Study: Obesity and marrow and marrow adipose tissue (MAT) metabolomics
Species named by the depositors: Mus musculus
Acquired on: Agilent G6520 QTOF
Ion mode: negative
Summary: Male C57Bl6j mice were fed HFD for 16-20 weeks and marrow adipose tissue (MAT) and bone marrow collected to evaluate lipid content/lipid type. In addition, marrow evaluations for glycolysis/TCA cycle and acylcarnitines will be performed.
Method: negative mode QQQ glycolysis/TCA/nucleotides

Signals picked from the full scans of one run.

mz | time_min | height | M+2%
785.463 | 5.10 | 2.0e3 | -
1059.263 | 5.10 | 2.0e3 | -
649.628 | 5.10 | 1.8e3 | -
438.784 | 5.10 | 1.8e3 | -
787.463 | 5.10 | 1.8e3 | -
668.552 | 5.12 | 4.1e3 | -
780.472 | 5.12 | 3.5e3 | -
842.434 | 5.12 | 2.6e3 | -
488.679 | 5.12 | 2.2e3 | -
1142.221 | 5.12 | 2.1e3 | -
215.040 | 5.12 | 1.9e3 | -
550.774 | 5.12 | 1.7e3 | -
958.353 | 5.12 | 1.6e3 | -
514.810 | 5.12 | 1.6e3 | -
604.592 | 5.13 | 3.4e3 | -
730.503 | 5.13 | 2.6e3 | -
768.484 | 5.13 | 2.5e3 | -
938.357 | 5.13 | 2.4e3 | -
832.448 | 5.13 | 2.3e3 | -
820.468 | 5.13 | 2.3e3 | -
762.501 | 5.13 | 2.1e3 | -
494.808 | 5.13 | 2.1e3 | -
400.803 | 5.13 | 1.9e3 | -
696.585 | 5.13 | 1.8e3 | -
1006.316 | 5.13 | 1.7e3 | -
638.604 | 5.13 | 1.7e3 | -
492.817 | 5.13 | 1.6e3 | -
550.641 | 5.15 | 4.6e3 | -
784.470 | 5.15 | 3.7e3 | -
774.470 | 5.15 | 3.3e3 | -
788.444 | 5.15 | 3.2e3 | -
314.894 | 5.15 | 2.9e3 | -
272.882 | 5.15 | 2.7e3 | -
646.573 | 5.15 | 2.6e3 | -
728.509 | 5.15 | 2.3e3 | -
836.445 | 5.15 | 2.2e3 | -
838.448 | 5.15 | 2.1e3 | -
846.425 | 5.15 | 2.0e3 | -
1173.202 | 5.15 | 2.0e3 | -
902.388 | 5.15 | 1.9e3 | -
770.509 | 5.15 | 1.7e3 | -
578.665 | 5.15 | 1.7e3 | -
548.644 | 5.17 | 4.7e3 | -
606.601 | 5.17 | 4.4e3 | -
666.557 | 5.17 | 3.9e3 | -
492.682 | 5.17 | 3.2e3 | -
432.725 | 5.17 | 3.1e3 | -
588.629 | 5.17 | 2.6e3 | -
639.559 | 5.17 | 1.8e3 | -
757.476 | 5.17 | 1.6e3 | -
292.846 | 5.18 | 3.0e3 | -
786.468 | 5.18 | 3.0e3 | -
646.564 | 5.18 | 2.8e3 | -
834.428 | 5.18 | 2.3e3 | -
368.750 | 5.18 | 2.0e3 | -
498.731 | 5.18 | 1.7e3 | -
669.537 | 5.18 | 1.7e3 | -
252.833 | 5.20 | 3.8e3 | -
996.322 | 5.20 | 2.1e3 | -
430.723 | 5.20 | 2.1e3 | -
874.397 | 5.20 | 1.7e3 | -
1061.252 | 5.20 | 1.7e3 | -
556.683 | 5.20 | 1.7e3 | -
877.436 | 5.20 | 1.6e3 | -
428.706 | 5.22 | 2.3e3 | -
436.845 | 5.22 | 2.1e3 | -
836.426 | 5.22 | 2.1e3 | -
1012.303 | 5.22 | 2.0e3 | -
131.077 | 5.22 | 1.9e3 | -
733.510 | 5.22 | 1.8e3 | -
1150.196 | 5.22 | 1.7e3 | -
544.735 | 5.22 | 1.7e3 | -
1171.206 | 5.22 | 1.7e3 | -
370.871 | 5.22 | 1.7e3 | -
1112.242 | 5.23 | 1.9e3 | -
494.679 | 5.23 | 1.8e3 | -
249.036 | 5.23 | 1.8e3 | -
962.334 | 5.23 | 1.8e3 | -
1014.297 | 5.23 | 1.7e3 | -
646.558 | 5.25 | 2.8e3 | -
656.576 | 5.25 | 2.4e3 | -
848.432 | 5.25 | 2.2e3 | -
706.531 | 5.25 | 1.9e3 | -
702.562 | 5.25 | 1.8e3 | -
995.347 | 5.25 | 1.7e3 | -
884.378 | 5.27 | 3.9e3 | -
602.585 | 5.27 | 3.8e3 | -
826.417 | 5.27 | 3.8e3 | -
776.464 | 5.27 | 3.7e3 | -
540.635 | 5.27 | 3.7e3 | -
1114.224 | 5.27 | 2.9e3 | -
647.624 | 5.27 | 2.0e3 | -
640.555 | 5.27 | 1.9e3 | -
964.340 | 5.27 | 1.7e3 | -
1054.285 | 5.27 | 1.6e3 | -
648.547 | 5.28 | 5.6e3 | -
426.709 | 5.28 | 3.6e3 | -
544.626 | 5.28 | 3.5e3 | -
546.637 | 5.28 | 3.1e3 | -
840.438 | 5.28 | 2.3e3 | -
